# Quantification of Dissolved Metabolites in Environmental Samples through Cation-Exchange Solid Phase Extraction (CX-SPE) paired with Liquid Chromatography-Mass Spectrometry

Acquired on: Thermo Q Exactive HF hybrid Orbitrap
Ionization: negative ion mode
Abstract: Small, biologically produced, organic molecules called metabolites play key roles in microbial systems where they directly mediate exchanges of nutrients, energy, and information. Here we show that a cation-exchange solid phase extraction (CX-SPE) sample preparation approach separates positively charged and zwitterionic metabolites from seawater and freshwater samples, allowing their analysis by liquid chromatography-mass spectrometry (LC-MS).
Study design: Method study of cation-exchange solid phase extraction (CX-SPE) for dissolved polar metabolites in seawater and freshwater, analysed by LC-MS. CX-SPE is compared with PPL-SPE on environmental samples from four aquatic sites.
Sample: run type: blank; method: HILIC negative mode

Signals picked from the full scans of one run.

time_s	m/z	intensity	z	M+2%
310	117.019	8.3e4	-	-
310	112.985	7.6e4	-	-
310	197.083	5.9e4	-	-
310	115.003	5.8e4	-	-
310	158.035	5.7e4	-	-
310	240.089	5.0e4	-	-
310	170.072	4.3e4	-	-
310	215.068	4.3e4	-	-
310	269.249	4.1e4	-	-
310	185.154	3.6e4	-	-
310	386.183	3.6e4	-	-
312	167.053	1.2e5	-	-
314	93.000	4.4e4	-	-
315	95.984	4.6e4	-	-
315	226.181	3.5e4	-	-
317	292.192	4.0e4	-	-
317	254.104	3.4e4	-	-
317	116.959	3.3e4	-	-
318	61.116	1.5e5	-	-
318	381.204	1.2e5	-	-
318	337.331	9.7e4	-	-
318	209.934	3.7e4	-	-
319	122.035	2.2e5	-	-
319	94.931	4.7e4	-	-
319	159.030	4.6e4	-	-
319	215.068	4.0e4	-	-
319	119.048	3.7e4	-	-
319	63.991	3.3e4	-	-
319	212.019	6.9e4	-	-
319	386.183	4.7e4	-	-
319	94.997	4.6e4	-	-
320	379.138	4.7e4	-	-
321	61.009	4.1e4	-	-
322	167.053	1.0e5	-	-
322	366.035	4.6e4	-	-
324	76.003	3.6e4	-	-
324	226.073	3.5e4	-	-
325	122.035	1.8e5	-	-
326	144.975	4.5e4	-	-
326	108.044	3.4e4	-	-
326	115.050	3.4e4	-	-
327	61.116	1.5e5	-	-
327	211.912	9.5e4	-	-
327	94.931	5.5e4	-	-
327	250.948	4.5e4	-	-
327	198.954	3.8e4	-	-
327	115.014	3.7e4	-	-
328	141.000	1.3e5	-	-
328	95.028	3.6e4	-	-
329	112.051	3.7e4	-	-
330	122.035	2.4e5	-	-
330	285.271	4.6e4	-	-
330	156.943	3.5e4	-	-
330	209.934	3.4e4	-	-
331	172.051	4.8e4	-	-
331	215.093	4.5e4	-	-
331	137.071	4.0e4	-	-
333	141.000	1.4e5	-	-
333	167.053	1.2e5	-	-
333	260.130	4.2e4	-	-
333	61.011	3.5e4	-	-
334	471.944	4.8e4	-	-
334	94.963	3.7e4	-	-
334	91.039	3.5e4	-	-
336	269.249	4.7e4	-	-
336	125.071	3.7e4	-	-
337	202.073	1.4e5	-	-
337	134.071	1.3e5	-	-
337	156.056	1.1e5	-	-
337	199.073	8.3e4	-	-
337	122.071	7.0e4	-	-
337	237.089	6.8e4	-	-
337	227.078	5.4e4	-	-
337	121.059	5.0e4	-	-
337	176.094	4.5e4	-	-
337	183.004	4.2e4	-	-
337	108.045	3.8e4	-	-
337	134.054	3.7e4	-	-
337	277.145	3.3e4	-	-
338	141.000	1.1e5	-	-
338	248.080	4.6e4	-	-
339	61.004	4.5e4	-	-
339	254.104	3.5e4	-	-
340	100.960	4.9e4	-	-
340	168.030	3.5e4	-	-
342	155.035	6.3e4	-	-
342	158.035	3.6e4	-	-
343	167.053	1.2e5	-	-
345	122.035	2.3e5	-	-
345	109.051	7.0e4	-	-
345	94.004	5.0e4	-	-
345	103.039	4.2e4	-	-
345	96.019	3.4e4	-	-
346	61.027	7.8e4	-	-
346	117.055	4.5e4	-	-
347	201.089	8.0e4	-	-
347	131.061	5.5e4	-	-
347	172.070	5.2e4	-	-
347	189.089	5.0e4	-	-
347	215.082	4.5e4	-	-
347	187.073	4.3e4	-	-
347	139.937	3.7e4	-	-
347	175.098	3.5e4	-	-
350	152.071	5.5e4	-	-
350	198.954	4.0e4	-	-
351	115.050	3.9e4	-	-
353	116.934	1.7e5	-	-
353	76.003	6.1e4	-	-
353	61.005	4.2e4	-	-
353	366.036	3.9e4	-	-
353	226.073	3.8e4	-	-
353	61.116	1.5e5	-	-
353	269.104	4.3e4	-	-
353	260.130	3.6e4	-	-
354	227.078	4.7e4	-	-
354	228.205	4.3e4	-	-
355	178.054	4.6e4	-	-
356	214.080	2.4e5	-	-
356	167.053	1.1e5	-	-
356	216.089	1.1e5	-	-
356	212.017	7.5e4	-	-
356	227.105	6.7e4	-	-
356	121.059	5.6e4	-	-
356	146.046	5.5e4	-	-
356	119.048	5.1e4	-	-
356	242.105	4.8e4	-	-
356	217.073	4.1e4	-	-
356	99.044	3.9e4	-	-
356	162.030	3.8e4	-	-
356	179.093	3.6e4	-	-
357	115.029	7.1e4	-	-
357	112.039	6.4e4	-	-
357	149.083	6.3e4	-	-
357	193.073	5.7e4	-	-
357	255.100	5.2e4	-	-
357	93.019	4.3e4	-	-
357	132.019	3.4e4	-	-
358	76.987	8.1e4	-	-
358	148.070	3.3e4	-	-
359	123.067	1.4e5	-	-
359	95.984	3.7e4	-	-
359	68.024	3.6e4	-	-
359	122.024	3.3e4	-	-
360	108.019	2.2e5	-	-
360	134.071	2.1e5	-	-
360	149.046	1.9e5	-	-
360	173.083	1.9e5	-	-
360	93.008	1.9e5	-	-
360	162.078	1.8e5	-	-
360	69.008	1.5e5	-	-
360	161.083	1.4e5	-	-
360	190.073	1.4e5	-	-
360	174.078	1.3e5	-	-
360	104.024	1.1e5	-	-
360	148.062	1.0e5	-	-
360	79.029	9.7e4	-	-
360	84.019	8.5e4	-	-
360	164.082	8.0e4	-	-
360	120.019	7.5e4	-	-
360	133.059	7.0e4	-	-
360	229.084	5.5e4	-	-
360	117.019	5.5e4	-	-
360	227.074	5.4e4	-	-
360	154.061	4.9e4	-	-
360	112.051	4.8e4	-	-
360	241.085	4.7e4	-	-
360	199.062	4.7e4	-	-
360	170.046	4.4e4	-	-
360	147.056	4.4e4	-	-
360	211.062	4.3e4	-	-
360	135.038	4.2e4	-	-
360	158.035	3.8e4	-	-
360	217.084	3.8e4	-	-
360	257.116	3.7e4	-	-
360	240.089	3.7e4	-	-
360	207.088	3.7e4	-	-
360	137.071	3.7e4	-	-
360	123.030	3.5e4	-	-
361	172.062	2.0e5	-	-
361	67.029	1.7e5	-	-
361	160.062	1.1e5	-	-
361	110.024	9.6e4	-	-
361	135.030	6.6e4	-	-
361	147.030	6.5e4	-	-
361	146.054	5.0e4	-	-
361	139.062	4.2e4	-	-
361	134.046	3.6e4	-	-
361	134.894	3.4e4	-	-
362	214.081	2.0e5	-	-
362	191.093	1.2e5	-	-
362	146.035	1.2e5	-	-
362	210.078	1.1e5	-	-
362	94.040	1.0e5	-	-
362	174.067	8.5e4	-	-
362	123.019	7.2e4	-	-
362	176.057	6.8e4	-	-
362	243.100	6.5e4	-	-
362	76.003	6.0e4	-	-
362	223.073	4.9e4	-	-
362	176.046	4.7e4	-	-
362	178.073	4.0e4	-	-
362	96.044	3.9e4	-	-
362	159.030	3.9e4	-	-
362	149.054	3.7e4	-	-
362	158.016	3.7e4	-	-
363	227.202	2.4e5	-	-
363	141.000	1.4e5	-	-
363	224.013	1.3e5	-	-
363	156.066	6.8e4	-	-
363	200.057	5.7e4	-	-
363	215.068	4.0e4	-	-
363	471.943	3.8e4	-	-
363	282.111	3.5e4	-	-
363	110.939	3.4e4	-	-
363	182.047	3.4e4	-	-
364	192.932	1.1e5	-	-
364	95.028	3.8e4	-	-
365	503.208	4.6e4	-	-
365	158.055	3.9e4	-	-
365	165.941	3.6e4	-	-
366	61.018	2.1e5	-	-
366	101.060	1.7e5	-	-
366	61.116	1.5e5	-	-
367	190.935	1.1e5	-	-
367	197.083	4.7e4	-	-
367	248.080	3.7e4	-	-
369	61.001	2.2e5	-	-
369	122.035	2.0e5	-	-
369	76.987	8.4e4	-	-
369	61.027	7.1e4	-	-
369	166.014	3.4e4	-	-
369	269.249	3.8e4	-	-
370	108.995	4.6e4	-	-
372	129.091	8.5e4	-	-
373	211.912	6.5e4	-	-
373	171.831	5.3e4	-	-
373	260.130	3.8e4	-	-
373	172.142	3.5e4	-	-
374	61.017	2.3e5	-	-
374	74.961	3.7e4	-	-
375	167.053	1.2e5	-	-
375	326.188	5.0e4	-	-
375	300.980	3.8e4	-	-
376	227.071	5.9e4	-	-
376	157.086	5.1e4	-	-
380	126.030	3.6e4	-	-
381	61.027	7.4e4	-	-
381	275.093	3.8e4	-	-
383	214.080	2.3e5	1	-
383	126.904	3.6e4	-	-
384	124.051	2.1e5	-	-
384	167.053	1.1e5	-	-
384	185.154	5.3e4	-	-
384	187.073	4.5e4	-	-
384	94.963	3.4e4	-	-
385	232.084	4.2e4	-	-
385	218.068	3.6e4	-	-
385	151.051	3.5e4	-	-
385	255.100	3.5e4	-	-
386	269.103	3.7e4	-	-
386	61.017	1.9e5	-	-
386	76.987	1.1e5	-	-
386	143.034	8.3e4	-	-
386	212.235	4.5e4	-	-
387	170.101	7.0e4	-	-
387	212.132	6.2e4	-	-
387	209.934	4.5e4	-	-
387	421.170	4.5e4	-	-
387	94.931	3.9e4	-	-
388	117.045	5.4e4	-	-
389	379.138	3.4e4	-	-
390	237.089	5.4e4	-	-
390	199.073	4.0e4	-	-
390	241.085	3.9e4	-	-
390	240.089	3.6e4	-	-
390	162.030	3.4e4	-	-
391	119.060	8.8e4	-	-
391	156.056	7.0e4	-	-
391	243.100	5.7e4	-	-
391	107.037	5.0e4	-	-
391	199.062	5.0e4	-	-
391	200.057	4.7e4	-	-
391	176.082	4.3e4	-	-
391	419.187	3.5e4	-	-
392	211.074	3.7e4	-	-
392	229.084	3.6e4	-	-
392	208.043	3.5e4	-	-
393	170.082	4.6e4	-	-
393	269.103	3.5e4	-	-
393	310.130	3.3e4	-	-
394	61.005	3.6e4	-	-
394	139.937	3.5e4	-	-
394	61.010	3.5e4	-	-
395	79.956	2.0e5	-	-
395	94.962	4.6e4	-	-
395	74.961	3.5e4	-	-
396	183.004	3.6e4	-	-
397	61.017	2.4e5	-	-
397	212.236	3.9e4	-	-
398	355.098	1.3e5	-	-
398	113.060	5.8e4	-	-
398	82.960	3.6e4	-	-
399	285.271	3.9e4	-	-
400	227.068	5.4e4	-	-
400	199.098	5.3e4	-	-
400	143.070	5.2e4	-	-
402	128.034	1.9e5	-	-
402	76.987	1.4e5	-	-
402	121.059	5.9e4	-	-
402	382.207	4.5e4	-	-
402	94.004	4.4e4	-	-
402	108.044	3.8e4	-	-
403	61.017	1.8e5	-	-
403	281.249	7.2e4	-	-
403	184.109	5.9e4	-	-
403	269.249	4.3e4	-	-
403	239.093	3.9e4	-	-
403	139.975	3.7e4	-	-
403	143.107	1.6e5	-	-
403	94.997	5.0e4	-	-
403	176.057	3.3e4	-	-
406	158.035	4.3e4	-	-
406	125.899	3.8e4	-	-
407	250.037	1.9e5	-	-
407	61.116	1.7e5	-	-
407	378.146	6.4e4	-	-
407	170.082	5.3e4	-	-
407	300.980	4.3e4	-	-
407	144.066	4.1e4	-	-
407	103.039	3.7e4	-	-
407	94.931	3.4e4	-	-
408	167.053	1.3e5	-	-
408	144.975	4.3e4	-	-
408	124.990	4.2e4	-	-
409	141.000	1.3e5	-	-
409	194.906	7.5e4	-	-
410	162.030	4.2e4	-	-
411	109.051	6.1e4	-	-
412	108.019	2.2e5	-	-
412	172.062	1.4e5	-	-
412	116.933	1.3e5	-	-
412	123.067	1.1e5	-	-
412	69.008	1.0e5	-	-
412	139.050	7.4e4	-	-
412	94.040	6.4e4	-	-
412	79.029	6.2e4	-	-
412	93.045	5.1e4	-	-
412	200.057	4.8e4	-	-
412	218.105	4.3e4	-	-
412	379.138	3.7e4	-	-
412	127.075	3.4e4	-	-
413	90.009	2.0e5	-	-
413	116.024	1.4e5	-	-
413	162.078	1.1e5	-	-
413	161.082	1.1e5	-	-
413	110.071	6.6e4	-	-
413	420.170	6.5e4	-	-
413	230.105	5.4e4	-	-
413	119.048	4.3e4	-	-
413	134.059	4.1e4	-	-
413	215.068	3.6e4	-	-
413	136.862	3.4e4	-	-
414	210.078	7.9e4	-	-
414	94.004	5.2e4	-	-
414	176.057	4.9e4	-	-
414	182.047	4.5e4	-	-
414	187.073	4.0e4	-	-
414	227.105	3.8e4	-	-
414	386.183	3.7e4	-	-
414	134.046	3.5e4	-	-
414	198.954	3.3e4	-	-
415	126.030	3.8e4	-	-
416	61.116	1.4e5	-	-
417	135.067	2.0e5	-	-
417	179.057	2.0e5	-	-
417	202.073	1.4e5	-	-
417	200.094	1.3e5	-	-
417	160.062	1.2e5	-	-
417	84.019	1.1e5	-	-
417	108.039	1.0e5	-	-
417	98.035	9.7e4	-	-
417	158.046	8.9e4	-	-
417	148.062	8.6e4	-	-
417	107.037	8.1e4	-	-
417	178.062	8.1e4	-	-
417	140.046	7.9e4	-	-
417	180.077	7.3e4	-	-
417	199.073	7.2e4	-	-
417	193.073	7.2e4	-	-
417	174.067	6.9e4	-	-
417	135.030	6.9e4	-	-
417	211.074	6.4e4	-	-
417	115.050	6.3e4	-	-
417	215.105	5.4e4	-	-
417	154.061	5.0e4	-	-
417	151.051	5.0e4	-	-
417	189.089	4.9e4	-	-
417	419.187	4.7e4	-	-
417	199.062	4.6e4	-	-
417	223.073	4.6e4	-	-
